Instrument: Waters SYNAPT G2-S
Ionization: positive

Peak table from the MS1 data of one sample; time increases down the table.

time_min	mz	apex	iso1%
7.19	376.259	6.2e3	20
7.19	383.294	8.8e2	-
7.19	1040.293	6.2e2	-
7.19	1169.071	4.1e2	-
7.19	1036.631	3.8e2	-
7.21	423.235	7.7e2	-
7.21	1101.254	6.8e2	-
7.21	1169.945	3.2e2	-
7.21	235.167	2.9e2	-
7.23	460.192	7.5e2	-
7.23	464.282	7.3e2	-
7.26	451.121	4.2e2	-
7.29	344.152	3.3e2	-
7.31	179.143	2.4e3	9
7.31	368.149	1.5e3	15
7.31	373.141	4.1e2	-
7.31	390.131	3.4e2	-
7.32	384.115	6.4e2	-
7.32	1170.455	5.2e2	-
7.34	357.206	1.6e3	-
7.34	335.218	4.0e2	-
7.36	338.266	3.1e3	-
7.38	275.091	5.2e2	-
7.41	495.052	7.3e2	-
7.41	279.231	7.2e2	-
7.41	298.110	4.0e2	-
7.43	186.185	5.7e2	-
7.44	348.324	3.5e2	-
7.48	219.138	1.4e3	25
7.50	329.316	2.0e3	-
7.51	268.263	6.8e3	-
7.56	149.060	1.7e3	-
7.58	323.161	4.3e2	-
7.59	307.187	1.4e3	23
7.59	435.199	1.2e3	-
7.59	350.254	8.2e2	27
7.59	451.173	4.4e2	-
7.59	972.483	3.1e2	-
7.61	336.250	7.0e2	-
7.63	103.075	6.4e3	-
7.63	175.133	6.3e3	7
7.63	359.240	2.2e3	-
7.63	375.214	1.4e3	-
7.64	802.395	1.5e3	-
7.66	228.270	3.9e2	-
7.70	374.326	1.5e3	-
7.70	277.216	7.2e2	-
7.70	350.208	4.2e2	-
7.73	732.543	6.3e2	-
7.75	334.235	9.3e2	24
7.75	351.213	3.9e2	-
7.76	494.323	5.5e3	-
7.76	823.314	4.0e3	42
7.76	839.289	2.3e3	-
7.76	339.253	6.6e2	-
7.76	293.211	4.5e2	-
7.76	227.201	3.0e2	-
7.78	819.357	6.8e2	-
7.80	975.500	1.2e3	43
7.80	640.342	9.6e2	-
7.83	275.200	4.0e2	-
7.83	357.173	3.7e2	-
7.83	439.358	3.1e2	-
7.84	321.204	3.9e2	-
7.88	979.450	5.0e2	-
7.90	355.283	1.3e3	-
7.90	517.335	5.7e2	-
7.91	337.272	1.3e3	-
7.91	318.240	1.0e3	-
7.91	314.284	9.8e2	-
7.91	355.263	3.9e2	34
7.93	544.337	2.3e3	-
7.93	790.587	5.1e2	46
7.95	502.328	2.4e3	-
7.95	974.496	2.2e3	-
7.95	289.153	2.1e3	-
7.95	104.107	1.5e3	-
7.96	279.231	7.5e2	-
7.96	374.340	4.3e2	-
7.98	365.135	2.0e3	-
7.98	397.164	4.3e2	-
8.00	608.402	9.6e2	-
8.00	212.238	6.8e2	-
8.00	119.085	5.2e2	-
8.02	318.240	5.9e2	-
8.02	139.988	3.6e2	-
8.02	413.268	3.5e2	-
8.02	979.456	3.2e2	-
8.05	468.343	1.4e3	-
8.05	579.296	3.5e2	-
8.10	277.216	1.7e3	-
8.10	314.343	1.3e3	-
8.10	317.208	6.5e2	-
8.10	325.213	5.9e2	-
8.10	413.135	5.6e2	-
8.10	357.169	4.5e2	-
8.11	240.269	4.2e3	23
8.11	381.109	1.9e3	26
8.11	163.076	9.2e2	-
8.11	327.193	6.6e2	-
8.11	105.033	6.1e2	-
8.13	608.402	1.8e3	-
8.13	283.263	1.7e3	-
8.13	558.413	4.9e2	-
8.13	351.193	4.2e2	-
8.13	848.626	3.3e2	-
8.15	528.409	1.6e3	-
8.15	335.219	1.2e3	25
8.15	269.209	1.1e3	-
8.15	313.234	7.7e2	-
8.15	864.595	5.0e2	-
8.15	543.339	4.6e2	35
8.15	565.350	4.2e2	-
8.16	286.310	2.3e3	-
8.16	429.282	1.7e3	19
8.16	440.356	1.1e3	-
8.16	820.560	1.0e3	49
8.16	335.280	8.6e2	-
8.16	864.584	5.4e2	-
8.16	313.274	5.0e2	-
8.16	812.443	4.2e2	-
8.16	270.314	3.4e2	-
8.18	395.206	6.0e3	-
8.18	732.509	4.6e3	35
8.18	473.307	4.5e3	29
8.18	484.254	3.2e3	26
8.18	489.282	2.3e3	11
8.18	776.536	2.2e3	47
8.18	451.326	1.7e3	38
8.18	104.107	1.4e3	-
8.18	467.227	1.1e3	-
8.18	225.111	9.7e2	-
8.18	709.412	8.3e2	31
8.18	648.431	6.7e2	-
8.18	507.179	5.4e2	-
8.18	671.457	5.4e2	-
8.18	620.434	3.7e2	-
8.18	468.353	3.7e2	-
8.18	753.437	3.3e2	-
8.20	522.354	3.7e3	-
8.20	227.201	3.7e3	16
8.20	621.359	2.0e3	32
8.20	665.386	1.6e3	37
8.20	149.023	1.6e3	-
8.20	627.429	1.3e3	46
8.20	400.339	7.2e2	-
8.20	693.434	4.7e2	-
8.20	469.184	3.8e2	-
8.22	517.333	6.8e3	22
8.22	495.351	4.9e3	-
8.22	539.378	4.2e3	34
8.22	561.359	4.0e3	25
8.22	372.347	3.8e3	-
8.22	533.307	3.7e3	-
8.22	577.333	2.8e3	28
8.22	583.404	2.8e3	32
8.22	512.378	2.6e3	35
8.22	605.386	2.0e3	26
8.22	277.215	1.6e3	27
8.22	649.411	9.2e2	50
8.22	535.306	4.5e2	-
8.23	690.496	3.0e2	-
8.25	304.299	1.2e3	17
8.25	272.257	1.2e3	-
8.25	978.383	4.2e2	-
8.25	255.232	3.7e2	-
8.25	975.488	3.3e2	-
8.25	457.365	3.1e2	-
8.27	301.140	5.8e3	-
8.27	428.373	8.8e2	21
8.28	149.024	6.3e2	-
8.28	337.272	3.7e2	-
8.28	355.281	3.0e2	-
8.30	544.336	1.8e3	-
8.30	240.268	4.1e2	-
8.30	462.294	3.6e2	-
8.30	336.228	3.4e2	-
8.32	810.427	3.3e2	-
8.34	504.342	1.8e3	-
8.34	416.372	1.6e3	-
8.34	357.210	4.6e2	-
8.36	358.367	2.2e3	-
8.36	279.232	9.1e2	-
8.36	378.261	6.6e2	-
8.38	314.341	5.2e2	-
8.38	413.265	3.2e2	-
8.38	480.343	3.2e2	-
8.40	369.384	8.4e2	-
8.40	812.435	5.7e2	-
8.40	319.225	4.1e2	-
8.40	349.234	3.3e2	-
8.42	614.446	2.0e3	-
8.42	499.407	4.7e2	-
8.43	577.331	3.1e2	-
8.45	227.201	5.0e3	-
8.45	508.375	3.4e3	-
8.45	482.366	1.6e3	-
8.45	542.423	4.1e2	-
8.45	297.239	3.2e2	-
8.45	854.582	3.0e2	-
8.47	597.082	3.3e3	-
8.47	613.056	2.7e3	-
8.47	283.224	1.9e3	-
8.47	592.128	1.7e3	-
8.47	575.103	1.5e3	-
8.47	600.469	4.0e2	-
8.47	810.419	3.4e2	-
8.48	722.506	8.9e2	-
8.48	678.472	8.2e2	-
8.48	679.480	6.0e2	-
8.48	686.471	4.6e2	-
8.50	634.453	2.8e3	33
8.50	313.213	1.9e3	17
8.50	642.440	5.7e2	-
8.50	291.230	4.4e2	-
8.52	546.399	2.9e3	31
8.52	590.425	2.8e3	39
8.52	311.293	1.2e3	-
8.52	329.187	4.8e2	-
8.52	598.413	4.5e2	35
8.54	502.373	2.2e3	25
8.54	331.224	2.1e3	-
8.54	375.250	1.2e3	-
8.54	458.347	1.1e3	-
8.54	397.294	5.9e2	-
8.54	485.346	5.9e2	-
8.54	227.128	5.1e2	-
8.54	271.153	5.0e2	-
8.54	391.223	4.3e2	-
8.54	314.341	2.9e2	-
8.55	441.320	9.4e2	-
8.57	566.380	4.6e3	27
8.57	588.364	3.2e2	-
8.59	312.362	6.3e3	22
8.59	400.379	2.3e3	-
8.59	428.373	9.3e2	-
8.59	573.403	5.7e2	-
8.59	726.500	3.7e2	-
8.60	309.203	9.5e2	-
8.60	529.381	4.0e2	-
8.63	350.266	1.5e3	-
8.63	363.250	1.3e3	-
8.63	379.224	9.3e2	-
8.63	485.355	5.9e2	-
8.63	283.263	4.7e2	-
8.63	335.125	3.9e2	-
8.63	812.445	3.9e2	70
8.63	810.430	3.3e2	-
8.65	282.279	5.6e2	-
8.65	413.265	3.6e2	-
8.67	592.397	7.8e2	-
8.67	594.413	4.8e2	-
8.68	297.239	2.3e3	27
8.68	383.363	6.3e2	-
8.70	732.543	1.9e3	18
8.70	228.232	6.2e2	-
8.70	399.214	3.1e2	-
8.72	644.494	4.0e3	-
8.72	688.520	1.9e3	56
8.72	512.410	4.3e2	-
8.72	305.245	4.3e2	-
8.72	732.519	3.1e2	-
8.74	600.467	7.0e3	28
8.74	377.324	8.3e2	-
8.75	495.389	1.8e3	-
8.75	672.525	1.3e3	-
8.75	422.356	3.0e2	-
8.77	297.240	6.5e3	20
8.77	451.362	4.7e3	22
8.77	424.363	3.9e3	17
8.77	133.086	1.1e3	-
8.77	313.212	7.6e2	-
8.77	737.261	7.2e2	-
8.77	355.286	5.1e2	-
8.77	378.328	4.8e2	-
8.77	239.149	4.4e2	-
8.77	443.332	3.4e2	-
8.79	341.267	3.5e3	-
8.79	151.097	1.7e3	-
8.79	357.241	1.7e3	-
8.79	195.122	1.4e3	-
8.79	445.235	5.5e2	-
8.79	177.112	4.9e2	-
8.79	574.391	4.6e2	-
8.80	388.393	6.5e3	31
8.82	363.154	1.4e3	20
8.82	379.128	5.0e2	-
8.82	413.269	3.8e2	-
8.82	670.507	3.5e2	-
8.82	645.454	3.1e2	-
8.84	336.251	1.4e3	-
8.84	383.362	3.7e2	-
8.86	584.488	3.4e2	-
8.87	427.245	9.9e2	-
8.87	443.219	8.1e2	-
8.87	842.587	5.1e2	-
8.87	798.563	4.0e2	-
8.90	397.378	1.8e3	-
8.90	662.437	9.1e2	-
8.90	754.527	6.4e2	-
8.90	306.278	4.3e2	-
8.90	710.503	4.1e2	-
8.90	798.550	3.9e2	-
8.90	508.382	3.5e2	-
8.92	730.569	1.2e3	-
8.92	908.693	5.2e2	-
8.94	340.394	1.4e3	-
8.94	724.518	8.6e2	33
8.94	878.638	6.2e2	-
8.94	768.544	5.8e2	37
8.94	133.064	5.5e2	-
8.94	173.079	3.0e2	-
8.95	790.588	1.3e3	-
8.95	680.493	9.8e2	25
8.95	161.059	8.6e2	-
8.95	510.393	8.3e2	-
8.95	834.618	7.0e2	-
8.95	638.386	5.1e2	-
8.95	812.568	3.5e2	-
8.95	810.428	3.3e2	-
8.95	187.145	3.2e2	-
8.97	311.255	5.2e3	22
8.97	746.560	1.8e3	29
8.97	636.466	7.9e2	-
8.97	533.309	4.7e2	-
8.97	681.491	4.3e2	-
8.99	702.535	2.2e3	40
8.99	619.436	3.2e2	-
9.00	614.482	3.8e3	22
9.00	658.508	2.6e3	42
9.00	427.245	1.2e3	-
9.00	443.219	8.1e2	-
9.00	313.185	3.4e2	-
9.00	578.433	3.0e2	-
9.02	570.456	5.6e3	36
9.02	377.169	1.7e3	32
9.02	411.393	9.0e2	-
9.02	393.144	5.8e2	-
9.02	553.426	4.5e2	51
9.02	820.653	3.1e2	-
9.02	437.290	3.0e2	-
9.04	482.404	5.6e3	24
9.04	465.377	2.0e3	29
9.04	337.234	1.8e3	-
9.04	509.405	1.1e3	-
9.04	489.293	3.9e2	-
9.06	438.379	4.2e3	29
9.06	311.255	3.3e3	-
9.06	896.463	2.7e3	-
9.06	333.299	2.0e3	-
9.06	355.282	1.9e3	22
9.06	901.421	1.9e3	-
9.06	171.138	1.7e3	-
9.06	151.096	1.3e3	-
9.06	371.255	1.1e3	-
9.06	459.307	7.6e2	-
9.06	441.262	7.1e2	-
9.06	343.073	5.9e2	-
9.06	909.706	5.7e2	-
9.06	194.117	3.4e2	-
9.06	280.095	3.2e2	-
9.06	598.450	3.1e2	-
9.06	466.374	3.0e2	-
9.06	215.127	3.0e2	-
9.07	437.285	4.8e2	-
9.07	489.279	3.5e2	-
9.07	839.664	3.2e2	-
9.09	282.279	1.4e3	-
9.09	788.604	9.0e2	-
9.09	480.330	6.0e2	-
9.09	575.242	3.2e2	-
9.11	279.093	1.7e3	-
9.11	311.126	1.2e3	-
9.11	327.100	9.2e2	-
9.11	544.458	7.4e2	-
9.11	325.212	7.1e2	-
9.11	818.359	6.4e2	-
9.11	510.400	5.9e2	-
9.11	236.168	5.5e2	-
9.11	149.022	4.8e2	-
9.11	820.640	4.6e2	-
9.11	550.432	4.1e2	-
9.11	535.250	4.1e2	-
9.11	789.625	4.0e2	-
9.11	429.263	3.6e2	-
9.11	839.288	3.0e2	-
9.11	512.381	3.0e2	-
9.11	723.622	3.0e2	-
9.12	327.252	5.7e2	-
9.12	240.233	4.7e2	-
9.12	484.253	4.6e2	-
9.12	738.573	3.9e2	-
9.12	826.631	3.0e2	-
9.12	355.187	3.0e2	-
9.14	908.706	1.0e3	-
9.14	451.303	1.0e3	-
9.14	399.250	4.4e2	-
9.14	457.292	4.3e2	-
9.14	509.323	4.0e2	-
9.14	882.685	3.7e2	-
